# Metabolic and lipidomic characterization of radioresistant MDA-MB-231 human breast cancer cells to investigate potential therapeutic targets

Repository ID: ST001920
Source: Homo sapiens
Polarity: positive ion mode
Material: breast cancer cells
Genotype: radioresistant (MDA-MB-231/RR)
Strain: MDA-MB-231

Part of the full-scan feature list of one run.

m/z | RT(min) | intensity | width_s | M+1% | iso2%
719.2 | 1.89 | 1.9e4 | 4 | - | -
563.3 | 1.89 | 3.3e4 | 3 | - | -
576.8 | 1.89 | 2.5e4 | 7 | - | -
1037.3 | 1.89 | 2.3e4 | 2 | - | -
825.0 | 1.89 | 2.2e4 | 3 | - | -
827.1 | 1.89 | 2.0e4 | 8 | - | -
595.7 | 1.89 | 2.0e4 | 7 | - | -
626.9 | 1.90 | 2.4e4 | 3 | - | -
828.8 | 1.90 | 2.4e4 | 2 | - | -
936.2 | 1.90 | 2.0e4 | 1 | - | -
670.3 | 1.90 | 1.9e4 | 1 | - | -
744.5 | 1.90 | 2.6e4 | 3 | - | -
615.2 | 1.90 | 2.5e4 | 4 | - | -
832.3 | 1.90 | 2.4e4 | 1 | - | -
1056.3 | 1.90 | 2.2e4 | 2 | - | -
758.0 | 1.90 | 2.7e4 | 2 | - | -
772.7 | 1.90 | 2.4e4 | 8 | - | -
628.9 | 1.90 | 2.2e4 | 5 | - | -
835.7 | 1.90 | 2.1e4 | 4 | 63 | -
1058.3 | 1.90 | 1.8e4 | 1 | - | -
1042.8 | 1.90 | 1.8e4 | 3 | - | -
608.2 | 1.90 | 2.9e4 | 8 | - | -
704.5 | 1.90 | 2.8e4 | 5 | - | -
832.5 | 1.90 | 2.7e4 | 5 | - | -
578.3 | 1.90 | 2.7e4 | 5 | - | -
591.0 | 1.90 | 2.3e4 | 6 | - | -
748.4 | 1.90 | 2.1e4 | 8 | - | -
623.6 | 1.90 | 2.0e4 | 5 | - | -
1039.4 | 1.90 | 1.9e4 | 2 | - | -
725.4 | 1.90 | 1.8e4 | 3 | - | -
767.3 | 1.90 | 1.8e4 | 3 | - | -
897.0 | 1.90 | 1.8e4 | 5 | 62 | -
817.2 | 1.90 | 3.5e4 | 5 | - | -
1168.3 | 1.90 | 2.6e4 | 3 | - | -
985.0 | 1.90 | 2.2e4 | 4 | - | -
782.6 | 1.91 | 3.5e4 | 7 | - | -
508.6 | 1.91 | 3.0e4 | 5 | - | -
823.2 | 1.91 | 2.2e4 | 6 | - | -
762.9 | 1.91 | 3.0e4 | 2 | - | -
1032.8 | 1.91 | 1.9e4 | 1 | - | -
778.4 | 1.91 | 1.8e4 | 4 | - | -
816.3 | 1.91 | 3.6e4 | 3 | - | -
732.1 | 1.91 | 3.2e4 | 1 | - | -
614.2 | 1.91 | 2.0e4 | 2 | - | -
596.4 | 1.91 | 1.9e4 | 4 | - | -
592.5 | 1.91 | 2.7e4 | 2 | - | -
624.8 | 1.91 | 2.6e4 | 5 | - | -
759.6 | 1.91 | 3.1e4 | 7 | - | -
685.1 | 1.91 | 2.4e4 | 9 | - | -
790.9 | 1.91 | 2.1e4 | 17 | - | -
612.9 | 1.92 | 2.8e4 | 6 | - | -
623.9 | 1.92 | 2.1e4 | 3 | - | -
811.5 | 1.92 | 2.0e4 | 3 | - | -
822.7 | 1.92 | 3.0e4 | 6 | - | -
641.3 | 1.92 | 2.2e4 | 9 | - | -
1033.3 | 1.92 | 2.0e4 | 6 | - | -
1169.3 | 1.92 | 1.9e4 | 5 | - | -
734.2 | 1.92 | 2.4e4 | 6 | - | -
613.2 | 1.92 | 2.2e4 | 3 | - | -
836.1 | 1.92 | 2.1e4 | 1 | - | -
793.1 | 1.92 | 2.0e4 | 13 | 67 | -
1041.7 | 1.92 | 1.9e4 | 2 | - | -
775.7 | 1.92 | 1.8e4 | 5 | - | -
813.4 | 1.92 | 1.8e4 | 1 | - | -
896.6 | 1.92 | 1.8e4 | 3 | - | -
775.2 | 1.92 | 3.1e4 | 12 | 78 | -
759.8 | 1.92 | 3.1e4 | 1 | - | -
752.4 | 1.92 | 2.3e4 | 5 | - | -
592.4 | 1.92 | 2.1e4 | 1 | - | -
766.4 | 1.92 | 1.9e4 | 4 | - | -
825.5 | 1.92 | 2.4e4 | 1 | - | -
811.6 | 1.92 | 2.4e4 | 11 | - | -
1042.7 | 1.92 | 2.0e4 | 2 | 86 | -
792.5 | 1.92 | 1.8e4 | 8 | - | -
595.1 | 1.93 | 2.7e4 | 2 | - | -
750.3 | 1.93 | 2.3e4 | 6 | - | -
944.1 | 1.93 | 2.2e4 | 1 | - | -
577.7 | 1.93 | 2.2e4 | 2 | - | -
735.4 | 1.93 | 1.9e4 | 6 | - | -
610.3 | 1.93 | 2.6e4 | 1 | - | -
1035.2 | 1.93 | 2.4e4 | 3 | 102 | -
718.5 | 1.93 | 2.4e4 | 6 | - | -
562.7 | 1.93 | 2.2e4 | 4 | - | -
598.3 | 1.93 | 1.8e4 | 3 | - | -
1015.1 | 1.93 | 1.8e4 | 4 | 55 | -
1009.7 | 1.93 | 3.0e4 | 1 | - | -
834.2 | 1.93 | 2.6e4 | 4 | - | -
607.9 | 1.93 | 2.6e4 | 2 | - | -
504.6 | 1.93 | 2.4e4 | 8 | - | -
522.3 | 1.93 | 2.0e4 | 1 | - | -
591.9 | 1.93 | 1.9e4 | 3 | - | -
840.6 | 1.93 | 1.9e4 | 1 | - | -
1055.8 | 1.93 | 1.9e4 | 2 | 73 | -
790.4 | 1.94 | 2.7e4 | 12 | - | -
1168.4 | 1.94 | 2.6e4 | 3 | - | -
630.8 | 1.94 | 2.3e4 | 3 | - | -
828.2 | 1.94 | 1.9e4 | 2 | - | -
748.4 | 1.94 | 2.0e4 | 6 | - | -
733.1 | 1.94 | 2.5e4 | 3 | - | -
734.6 | 1.94 | 3.5e4 | 5 | - | -
